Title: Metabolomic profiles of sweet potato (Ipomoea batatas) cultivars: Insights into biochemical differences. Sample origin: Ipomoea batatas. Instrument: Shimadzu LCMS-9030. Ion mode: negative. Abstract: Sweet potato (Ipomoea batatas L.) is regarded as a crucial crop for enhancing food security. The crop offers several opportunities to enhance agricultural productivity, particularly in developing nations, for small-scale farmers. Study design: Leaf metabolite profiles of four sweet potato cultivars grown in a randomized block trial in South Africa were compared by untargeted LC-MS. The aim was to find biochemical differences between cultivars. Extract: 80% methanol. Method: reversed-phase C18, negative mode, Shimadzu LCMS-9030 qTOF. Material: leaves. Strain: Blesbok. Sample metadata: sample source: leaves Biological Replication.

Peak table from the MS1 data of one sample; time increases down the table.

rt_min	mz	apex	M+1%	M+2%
4.68	646.2601	1.6e3	-	-
4.68	707.3503	1.1e3	-	-
4.68	576.2719	1.1e3	-	-
4.69	601.2672	2.0e3	45	-
4.69	519.1406	1.9e3	-	-
4.69	599.2518	1.4e3	-	-
4.69	919.4422	1.0e3	-	-
4.69	723.2238	8.6e2	-	-
4.70	588.2152	1.2e3	-	-
4.70	579.1834	9.9e2	-	-
4.70	519.1178	1.9e3	-	-
4.70	661.1917	1.8e3	-	-
4.70	659.2734	1.1e3	-	-
4.70	560.2607	8.4e2	-	-
4.71	582.2898	1.1e3	-	-
4.71	329.2336	2.0e3	26	-
4.71	722.2228	1.8e3	-	-
4.71	522.2436	1.1e3	-	-
4.71	564.3470	1.1e3	-	-
4.72	587.2113	3.4e3	-	-
4.72	653.1843	1.6e3	-	-
4.72	647.1679	9.0e2	-	-
4.73	543.3194	1.7e3	-	-
4.74	684.2773	1.9e3	38	-
4.74	705.2553	1.1e3	-	-
4.74	541.2064	1.1e3	-	-
4.74	564.3834	8.6e2	-	-
4.74	741.3559	1.2e3	-	-
4.74	915.4468	9.8e2	-	-
4.74	566.2235	1.3e3	-	-
4.75	538.2670	1.1e3	-	-
4.75	589.3239	2.2e3	-	-
4.75	749.2363	1.2e3	-	-
4.75	564.3130	9.4e2	-	-
4.76	731.3276	1.1e3	-	-
4.76	537.2705	3.2e3	-	-
4.76	563.3479	1.4e3	-	-
4.77	889.4320	1.6e3	-	-
4.77	493.2351	2.7e3	36	-
4.77	642.2658	2.5e3	62	-
4.77	663.2475	1.1e3	-	-
4.77	223.1343	9.6e2	-	-
4.78	591.3032	2.6e3	-	-
4.78	678.2341	9.1e2	-	-
4.78	495.2506	1.9e3	37	-
4.78	749.2449	1.2e3	-	-
4.78	583.2745	1.1e3	-	-
4.78	515.2206	8.8e2	-	-
4.78	589.2879	1.8e3	40	-
4.78	563.3742	1.1e3	-	-
4.78	208.1425	1.0e3	-	-
4.78	697.3668	8.3e2	-	-
4.79	547.3129	1.1e3	-	-
4.79	501.3081	8.0e2	-	-
4.79	585.2747	1.3e3	-	-
4.79	592.3066	8.8e2	-	-
4.80	775.3556	2.1e3	-	-
4.80	537.2842	1.8e3	-	-
4.80	629.2275	8.8e2	-	-
4.80	575.2147	8.1e2	-	-
4.80	579.2591	1.6e3	-	-
4.80	873.4261	1.4e3	-	-
4.80	571.4008	1.0e3	-	-
4.80	480.2137	8.4e2	-	-
4.81	490.2750	2.6e3	33	-
4.81	777.3543	8.9e2	-	-
4.81	609.2593	9.0e2	-	-
4.81	872.4240	3.2e3	-	-
4.81	447.2606	2.6e3	-	-
4.81	785.3838	1.8e3	50	-
4.81	776.3579	8.4e2	-	-
4.81	453.2139	7.9e2	-	-
4.82	545.2037	9.0e2	-	-
4.82	733.3662	1.2e3	-	-
4.82	539.2154	1.1e3	-	-
4.82	555.2445	9.0e2	-	-
4.83	671.2646	1.2e3	-	-
4.83	285.2074	1.0e3	-	-
4.83	597.2495	9.2e2	-	-
4.84	583.2881	2.4e3	-	-
4.84	619.2627	1.2e3	-	-
4.84	813.4152	1.1e3	35	-
4.84	517.2279	1.4e3	-	-
4.85	551.2146	1.4e3	-	-
4.85	515.2847	9.9e2	-	-
4.85	605.2886	1.2e3	-	-
4.86	915.4475	1.9e3	51	-
4.86	538.7374	2.0e3	63	-
4.86	239.1289	1.9e3	-	-
4.86	287.2230	1.9e3	-	-
4.86	560.2497	8.6e2	-	-
4.86	917.4297	1.0e3	-	-
4.86	195.1390	8.8e2	-	-
4.87	559.2475	2.3e3	-	-
4.87	598.2815	2.2e3	-	-
4.87	545.2982	1.1e3	-	-
4.87	887.3947	1.0e3	-	-
4.88	538.2362	3.0e3	-	-
4.88	321.1379	1.7e3	-	-
4.88	351.1351	1.1e3	-	-
4.88	583.2772	1.8e3	-	-
4.88	223.1106	1.4e3	-	-
4.88	221.1548	1.3e3	-	-
4.88	378.1540	9.3e2	-	-
4.88	507.2261	8.9e2	-	-
4.89	599.2830	9.6e2	-	-
4.89	711.2695	8.8e2	-	-
4.89	236.1056	2.5e3	-	-
4.90	361.1637	3.1e3	22	-
4.90	604.2620	1.5e3	-	-
4.90	465.2145	8.7e2	-	-
4.91	329.2333	8.2e2	-	-
4.92	443.1946	9.8e2	-	-
4.92	309.1714	9.3e2	-	-
4.94	240.0907	8.1e2	-	-
4.96	311.1867	9.7e2	-	-
4.97	583.2171	1.3e3	-	-
4.97	509.2381	8.8e2	-	-
4.97	727.3783	1.3e3	-	-
4.97	194.0822	1.3e3	-	-
4.99	553.2280	2.2e3	28	-
4.99	621.2147	1.1e3	-	-
5.00	813.4143	3.0e3	-	-
5.00	673.2850	9.9e2	-	-
5.01	841.4106	1.1e3	-	-
5.01	448.2681	1.1e3	-	-
5.01	447.2597	2.2e3	-	-
5.02	727.2418	1.3e3	-	-
5.02	429.2508	9.0e2	-	-
5.02	479.2008	8.1e2	-	-
5.02	671.2702	8.3e2	-	-
5.03	651.2934	1.4e3	-	-
5.03	814.4179	1.3e3	-	-
5.04	341.2340	1.4e3	-	-
5.04	741.3930	8.3e2	-	-
5.04	437.2142	8.9e2	-	-
5.05	466.1912	1.3e3	-	-
5.05	727.3330	8.5e2	-	-
5.06	307.1918	9.2e2	-	-
5.06	738.3649	9.0e2	-	-
5.06	289.1813	7.8e2	-	-
5.06	589.2865	8.0e2	-	-
5.07	737.3624	2.1e3	-	-
5.07	519.2502	1.2e3	-	-
5.12	585.2601	1.7e3	-	-
5.13	841.4103	9.2e2	-	-
5.14	435.2167	1.5e3	-	-
5.14	459.2033	9.1e2	-	-
5.15	603.2831	1.2e3	-	-
5.15	691.3561	1.2e3	-	-
5.16	859.4208	8.8e2	-	-
5.17	449.1745	1.2e3	-	-
5.17	523.2916	1.1e3	-	-
5.20	765.3549	1.7e3	55	-
5.20	477.2232	1.0e3	-	-
5.22	593.1318	2.7e3	40	-
5.23	522.2746	1.7e3	-	-
5.24	695.3505	1.1e3	-	-
5.26	742.3975	1.5e3	-	-
5.27	523.2894	1.6e3	-	-
5.27	741.3930	3.3e3	-	-
5.27	549.1050	2.9e3	-	-
5.27	305.1761	1.6e3	-	-
5.27	567.2779	9.1e2	-	-
5.28	561.2088	1.4e3	-	-
5.28	603.2826	1.3e3	-	-
5.28	550.1089	9.6e2	-	-
5.29	529.3032	1.4e3	45	-
5.29	663.4719	8.3e2	-	-
5.29	565.2798	2.3e3	39	-
5.30	653.4432	1.6e3	-	-
5.30	647.2722	2.8e3	40	-
5.30	749.4180	9.9e2	-	-
5.31	468.2073	3.0e3	-	-
5.32	573.3296	1.2e3	-	-
5.33	913.4684	1.1e3	-	-
5.35	253.1032	1.1e3	-	-
5.36	594.2683	1.2e3	-	-
5.37	471.2605	3.0e3	-	-
5.37	561.2730	1.0e3	-	-
5.38	469.2454	8.1e2	-	-
5.38	593.2650	2.8e3	-	-
5.39	472.2643	9.7e2	-	-
5.39	899.4519	9.2e2	-	-
5.39	354.2264	1.1e3	-	-
5.42	307.1918	9.2e2	-	-
5.42	377.1951	1.7e3	-	-
5.42	505.2818	1.0e3	-	-
5.44	913.4671	1.1e3	-	-
5.45	470.2238	9.4e2	-	-
5.46	469.2219	1.4e3	-	-
5.48	451.2358	9.0e2	-	-
5.49	360.2762	1.6e3	-	-
5.50	450.2586	1.9e3	-	-
5.50	387.2869	1.3e3	-	-
5.53	325.2023	1.9e3	-	-
5.54	631.2779	1.9e3	-	-
5.56	429.2500	2.5e3	30	-
5.56	469.2439	8.6e2	-	-
5.56	632.2815	8.0e2	-	-
